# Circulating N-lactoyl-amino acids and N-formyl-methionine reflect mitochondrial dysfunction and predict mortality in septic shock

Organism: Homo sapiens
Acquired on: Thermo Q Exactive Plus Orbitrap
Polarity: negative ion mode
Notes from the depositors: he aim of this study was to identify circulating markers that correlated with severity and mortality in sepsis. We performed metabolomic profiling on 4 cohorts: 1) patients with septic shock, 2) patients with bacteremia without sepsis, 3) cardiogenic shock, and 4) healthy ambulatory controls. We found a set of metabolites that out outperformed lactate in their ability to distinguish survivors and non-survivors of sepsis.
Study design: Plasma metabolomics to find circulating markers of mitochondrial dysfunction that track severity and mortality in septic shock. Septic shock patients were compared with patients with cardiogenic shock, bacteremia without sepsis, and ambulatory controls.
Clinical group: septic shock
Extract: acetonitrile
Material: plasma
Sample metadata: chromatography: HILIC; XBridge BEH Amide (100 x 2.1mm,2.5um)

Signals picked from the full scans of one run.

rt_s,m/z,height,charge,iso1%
347,469.057,4.9e5,-,-
347,534.017,4.8e5,-,-
347,850.023,4.4e5,2,80
347,305.204,3.9e5,-,-
347,79.451,3.7e5,-,-
347,387.060,3.6e5,-,-
347,106.986,3.5e5,-,-
347,371.014,2.1e5,-,-
347,914.986,2.0e5,-,-
348,961.047,9.6e5,1,40
348,739.501,5.4e5,-,-
348,174.037,3.2e5,-,-
348,362.981,2.7e5,-,-
348,792.483,2.5e5,-,-
348,873.985,2.5e5,-,-
348,701.023,2.0e5,-,-
348,73.002,1.9e5,-,-
348,117.259,1.8e5,-,-
350,537.017,5.3e5,-,-
350,862.002,4.9e5,2,72
350,686.018,3.6e5,-,-
350,305.199,3.2e5,-,-
350,944.006,3.0e5,-,-
350,751.480,2.6e5,-,-
350,756.040,2.5e5,-,-
350,429.023,2.4e5,-,-
350,223.057,2.0e5,-,-
350,88.563,1.9e5,-,-
350,554.040,1.8e5,-,-
350,82.114,1.3e5,-,-
351,780.000,6.2e5,2,60
351,768.021,4.6e5,-,-
351,121.044,4.6e5,-,-
351,698.500,4.2e5,-,-
351,920.046,3.9e5,-,-
351,222.983,1.8e5,-,-
351,304.966,1.5e5,-,-
352,141.028,9.6e5,-,-
352,141.041,7.9e5,-,-
352,304.990,1.8e5,-,-
353,495.056,1.0e6,-,-
353,577.059,5.7e5,-,-
353,228.062,3.1e5,-,-
353,659.062,2.6e5,-,-
353,280.978,2.1e5,-,-
353,125.993,1.8e5,-,-
354,210.050,8.7e5,-,-
354,801.086,7.3e5,-,-
354,743.044,5.8e5,-,-
354,825.047,4.2e5,-,-
354,661.041,3.6e5,-,-
354,579.038,3.4e5,-,-
355,113.993,3.9e5,-,-
355,146.059,3.1e5,-,-
355,125.036,2.3e5,-,-
355,183.014,2.2e5,-,-
356,318.068,9.1e5,-,-
356,387.006,6.8e5,-,-
356,116.972,6.4e5,-,-
356,258.047,6.3e5,-,-
356,340.050,5.9e5,-,-
356,616.497,4.4e5,-,-
356,176.044,3.9e5,-,-
356,645.016,2.7e5,-,-
356,482.075,2.4e5,-,-
356,422.054,2.2e5,-,-
356,884.956,2.1e5,-,-
356,115.040,1.4e5,-,-
358,517.060,7.9e5,-,-
358,514.050,5.9e5,-,-
358,70.340,5.6e5,-,-
358,400.071,4.5e5,-,-
358,222.910,3.7e5,-,-
358,596.053,3.3e5,-,-
358,211.030,2.9e5,-,-
358,79.451,2.9e5,-,-
358,681.067,2.5e5,-,-
358,322.001,2.0e5,-,-
359,350.045,9.6e5,-,-
359,432.048,9.4e5,-,-
359,268.042,9.1e5,-,-
359,141.000,8.8e5,-,-
359,223.011,8.4e5,-,-
359,880.047,4.2e5,-,-
359,97.027,4.2e5,-,-
359,599.064,3.9e5,-,-
359,541.061,3.8e5,-,-
359,141.934,3.1e5,-,-
359,140.108,2.9e5,-,-
359,619.020,2.8e5,-,-
359,126.017,1.8e5,-,-
359,691.194,1.2e5,-,-
360,295.052,8.9e5,-,-
360,377.055,8.3e5,-,-
360,459.058,5.0e5,-,-
360,113.036,3.3e5,-,-
360,114.020,2.2e5,-,-
360,623.065,1.7e5,-,-
360,123.026,1.6e5,-,-
360,95.025,1.4e5,-,-
